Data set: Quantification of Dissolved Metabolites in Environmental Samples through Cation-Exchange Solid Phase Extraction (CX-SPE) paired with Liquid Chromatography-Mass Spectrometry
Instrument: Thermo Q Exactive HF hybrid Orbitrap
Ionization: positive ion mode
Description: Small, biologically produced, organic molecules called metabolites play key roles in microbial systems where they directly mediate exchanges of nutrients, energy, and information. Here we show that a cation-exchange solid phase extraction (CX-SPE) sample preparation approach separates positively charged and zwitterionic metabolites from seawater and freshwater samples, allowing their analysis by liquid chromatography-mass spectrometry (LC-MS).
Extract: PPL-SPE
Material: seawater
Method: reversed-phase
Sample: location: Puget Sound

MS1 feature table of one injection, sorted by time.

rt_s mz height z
513 277.018 3.0e5 -
513 209.077 1.0e5 -
514 111.021 3.5e5 -
514 201.560 7.7e4 -
514 328.212 2.3e5 1
514 293.175 9.7e4 -
514 356.244 1.1e5 1
515 284.041 3.0e5 -
515 376.270 2.1e5 -
516 295.227 1.8e5 1
516 277.217 1.1e5 -
516 271.003 1.3e5 -
516 341.233 6.1e4 -
517 274.090 1.6e5 -
517 228.232 7.3e4 -
517 186.185 7.1e4 -
517 102.092 2.1e5 -
517 167.549 2.0e5 -
517 217.089 1.6e5 -
518 209.077 1.9e5 -
518 233.108 7.8e4 -
518 335.128 8.5e4 -
519 222.537 6.4e4 -
519 450.140 2.6e5 -
519 478.172 1.3e5 1
519 455.095 8.7e4 -
520 257.129 8.1e4 -
520 111.537 7.3e4 -
520 241.086 7.0e4 -
521 276.913 1.6e5 -
521 219.607 7.4e4 -
522 226.123 4.4e5 1
522 277.180 8.2e4 -
522 470.233 6.9e4 -
522 209.077 1.5e5 -
522 237.091 2.1e5 1
522 102.092 2.0e5 -
522 183.081 1.2e5 -
523 255.102 1.3e5 1
523 343.296 1.2e5 -
524 111.021 3.4e5 -
524 102.092 1.9e5 -
524 404.207 6.1e4 -
525 432.239 8.7e4 -
525 297.243 2.9e5 1
525 227.136 3.0e5 2
525 279.232 2.4e5 1
525 315.254 1.1e5 -
525 355.246 1.0e5 -
525 149.060 9.1e4 -
525 206.623 7.8e4 -
526 167.070 3.4e5 -
526 235.076 7.3e4 -
526 178.568 6.0e4 -
526 335.128 1.2e5 -
528 353.215 8.5e4 -
529 102.092 1.9e5 -
529 213.091 1.2e5 -
529 94.547 8.8e4 -
530 399.211 1.2e5 1
531 331.191 1.0e5 -
532 230.248 1.1e5 -
534 124.041 1.2e5 -
535 111.021 3.1e5 -
535 308.259 1.1e5 -
535 469.922 8.9e4 -
536 339.153 1.5e5 -
537 362.124 8.6e4 -
537 193.102 2.1e5 1
537 268.180 9.5e4 -
538 474.211 3.3e5 1
538 359.243 2.7e5 1
538 313.179 1.7e5 -
538 315.188 1.6e5 -
538 134.090 1.1e5 -
538 390.155 6.1e4 -
538 307.097 1.0e5 -
538 433.184 8.2e4 -
539 209.077 1.2e5 -
539 187.094 6.0e4 -
539 226.217 3.0e5 1
539 207.175 1.2e5 -
539 207.607 7.1e4 -
540 319.133 2.4e5 1
540 437.044 8.8e4 -
541 94.546 1.1e5 -
541 222.539 6.1e4 -
541 165.070 6.6e4 -
542 111.021 3.1e5 -
542 348.160 7.2e4 -
543 102.092 2.0e5 -
543 253.180 1.7e5 1
544 231.251 1.1e5 -
544 173.030 4.0e5 -
544 147.031 7.2e4 -
545 227.201 8.7e4 -
545 208.615 7.5e4 2
545 199.988 2.1e5 -
545 327.009 7.0e4 -
545 329.006 6.6e4 -
546 140.021 4.8e5 -
546 171.006 2.4e5 -
546 158.981 1.3e5 -
546 222.540 6.2e4 -
547 209.190 1.3e5 -
547 272.222 1.3e5 1
547 393.287 2.3e5 1
547 376.260 1.8e5 1
547 421.318 1.2e5 -
548 272.259 8.4e4 -
548 254.212 6.1e4 -
549 440.063 6.8e4 -
549 460.213 1.2e5 1
549 227.064 7.7e4 -
549 234.186 8.0e4 -
549 226.053 6.5e4 -
550 339.153 3.7e5 1
550 209.154 1.5e5 -
550 287.165 6.3e4 -
551 124.041 1.3e5 -
551 318.301 7.2e4 -
551 289.176 1.0e5 -
552 141.014 9.3e4 -
552 195.994 8.7e4 -
552 440.171 1.7e5 1
552 295.191 1.5e5 1
552 431.192 1.3e5 1
552 468.203 6.4e4 -
552 111.021 3.2e5 -
552 448.218 2.9e5 1
553 331.133 2.5e5 1
553 291.157 1.7e5 1
553 476.250 1.6e5 1
553 195.138 1.3e5 -
553 94.546 1.1e5 -
553 334.234 8.4e4 -
553 215.605 6.9e4 -
553 209.077 1.5e5 -
553 168.010 8.3e4 -
553 453.174 7.5e4 -
554 95.050 3.9e5 -
554 216.097 1.4e5 -
556 94.547 9.3e4 -
556 253.123 1.4e5 1
557 333.207 6.2e4 -
557 124.041 1.2e5 -
558 135.097 9.5e4 -
559 460.195 1.5e5 1
559 188.564 4.1e5 -
560 95.050 3.8e5 -
560 272.259 4.5e5 1
561 95.044 1.6e5 -
562 263.546 1.2e5 2
562 304.191 1.6e5 1
562 262.547 1.5e5 -
562 498.177 1.0e5 1
562 274.036 7.1e4 -
562 418.238 6.4e4 -
562 275.105 1.6e5 1
562 298.181 1.6e5 -
563 207.578 7.8e4 -
563 102.041 7.6e4 -
564 242.177 1.1e5 -
565 348.217 3.3e5 1
565 257.169 6.5e4 -
565 170.097 3.2e5 1
565 143.011 2.9e5 -
565 288.254 2.5e5 -
566 331.191 6.4e4 -
567 278.248 2.6e5 1
567 301.180 2.0e5 1
568 488.226 3.8e5 1
568 437.175 1.4e5 1
568 472.213 1.2e5 1
568 392.244 3.1e5 1
568 102.092 1.7e5 -
568 288.290 7.8e4 -
568 336.254 6.8e4 -
569 447.200 1.0e5 1
569 188.564 4.3e5 -
570 436.270 1.2e5 1
570 410.052 1.6e5 1
571 265.180 9.7e4 -
571 410.160 9.2e4 -
571 332.041 7.2e4 -
572 480.297 7.4e4 -
572 524.323 7.0e4 -
573 95.050 3.5e5 -
573 315.196 1.4e5 1
573 311.186 9.5e4 -
573 328.212 9.5e4 -
573 356.244 8.0e4 -
574 267.091 1.8e5 2
574 297.083 1.4e5 -
574 430.202 3.1e5 1
574 223.064 2.6e5 -
574 214.253 1.2e5 -
574 209.077 1.1e5 -
574 568.349 1.0e5 1
574 319.133 8.7e4 -
